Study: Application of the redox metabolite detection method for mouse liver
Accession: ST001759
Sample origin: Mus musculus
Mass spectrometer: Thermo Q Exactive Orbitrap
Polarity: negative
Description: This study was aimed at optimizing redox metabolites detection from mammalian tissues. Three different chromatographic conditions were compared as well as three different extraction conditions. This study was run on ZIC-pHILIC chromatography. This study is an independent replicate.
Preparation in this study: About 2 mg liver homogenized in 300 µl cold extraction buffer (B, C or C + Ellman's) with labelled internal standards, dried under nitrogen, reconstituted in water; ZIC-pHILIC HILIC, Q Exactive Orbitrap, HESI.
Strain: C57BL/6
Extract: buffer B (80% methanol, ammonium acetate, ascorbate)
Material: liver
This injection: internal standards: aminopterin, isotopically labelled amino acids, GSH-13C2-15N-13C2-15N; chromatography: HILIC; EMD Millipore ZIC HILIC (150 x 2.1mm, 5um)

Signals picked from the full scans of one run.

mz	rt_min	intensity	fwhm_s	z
257.030	2.06	2.4e4	6	-
503.328	2.06	2.3e4	6	-
477.282	2.08	5.6e4	13	-
387.240	2.08	4.3e4	16	-
438.271	2.09	9.9e4	14	1
163.113	2.09	4.2e4	51	-
461.268	2.09	4.1e4	11	1
518.325	2.09	3.6e4	13	-
123.056	2.09	3.1e4	18	-
602.311	2.09	2.9e4	10	-
226.181	2.09	2.6e4	6	-
94.993	2.09	2.5e4	6	-
288.620	2.09	2.4e4	8	-
125.024	2.09	2.3e4	6	-
510.253	2.11	3.0e4	18	-
479.298	2.11	1.8e5	14	-
471.312	2.11	1.0e5	16	1
606.342	2.11	9.8e4	14	-
457.235	2.11	8.0e4	15	-
570.342	2.11	6.8e4	14	1
463.283	2.11	6.7e4	17	-
459.252	2.11	6.2e4	10	1
559.336	2.11	6.1e4	16	-
185.118	2.11	6.0e4	12	-
239.165	2.11	5.1e4	10	-
578.310	2.11	5.0e4	15	-
522.357	2.11	4.9e4	18	1
243.103	2.11	4.5e4	6	-
313.057	2.11	3.7e4	8	-
152.996	2.11	3.5e4	12	-
149.995	2.11	3.2e4	7	-
267.160	2.11	3.1e4	16	-
540.330	2.11	2.8e4	14	-
182.010	2.11	2.6e4	13	-
262.153	2.11	2.4e4	6	-
239.129	2.11	2.4e4	4	-
243.015	2.11	2.4e4	7	-
520.341	2.11	2.4e4	12	-
251.165	2.11	2.3e4	4	-
407.221	2.13	5.2e4	15	-
431.218	2.13	5.1e4	12	-
598.373	2.13	2.9e4	15	1
436.283	2.13	2.3e4	6	-
494.325	2.14	1.7e5	15	1
450.263	2.14	9.1e4	13	1
114.936	2.14	7.1e4	15	-
468.250	2.14	6.7e4	11	-
464.277	2.14	6.3e4	14	1
555.315	2.14	4.8e4	13	-
309.054	2.14	4.2e4	6	-
180.019	2.14	3.8e4	16	-
223.134	2.14	3.4e4	18	-
419.257	2.14	3.3e4	13	-
294.135	2.14	2.9e4	24	-
235.134	2.14	2.5e4	10	-
414.114	2.16	1.0e5	10	1
183.103	2.16	6.5e4	16	-
149.010	2.16	6.0e4	13	-
285.025	2.16	4.2e4	9	-
466.294	2.16	2.9e4	10	-
283.155	2.16	2.7e4	12	-
250.064	2.16	2.6e4	10	-
96.287	2.16	2.5e4	6	-
335.223	2.16	2.4e4	4	-
299.150	2.16	2.2e4	7	-
542.309	2.16	2.2e4	9	-
554.312	2.18	1.8e5	13	-
297.171	2.19	8.8e4	12	-
166.041	2.19	6.5e4	12	-
411.242	2.19	5.1e4	13	-
556.372	2.19	3.3e4	14	-
137.941	2.19	3.2e4	189	-
137.024	2.19	3.0e4	6	-
157.051	2.19	2.6e4	10	-
115.004	2.19	2.5e4	18	-
542.346	2.19	2.3e4	12	-
238.036	2.21	2.3e4	6	-
155.108	2.21	1.4e5	18	-
413.121	2.21	8.5e4	10	-
364.180	2.21	4.8e4	6	-
167.108	2.21	3.8e4	24	-
363.218	2.21	3.8e4	8	-
254.140	2.21	3.5e4	12	-
457.333	2.21	3.2e4	8	-
71.014	2.21	3.1e4	21	-
169.992	2.21	3.0e4	12	-
345.265	2.21	2.8e4	6	-
343.192	2.21	2.4e4	9	-
849.608	2.21	2.4e4	12	-
233.191	2.21	2.2e4	3	-
332.037	2.23	2.9e4	9	-
231.124	2.24	8.5e4	7	-
233.075	2.24	7.9e4	12	-
242.140	2.24	4.3e4	7	-
244.985	2.24	3.8e4	22	-
130.931	2.24	3.8e4	24	-
239.048	2.24	3.7e4	7	-
329.027	2.24	3.5e4	9	-
253.145	2.24	3.3e4	19	-
263.129	2.24	3.1e4	12	-
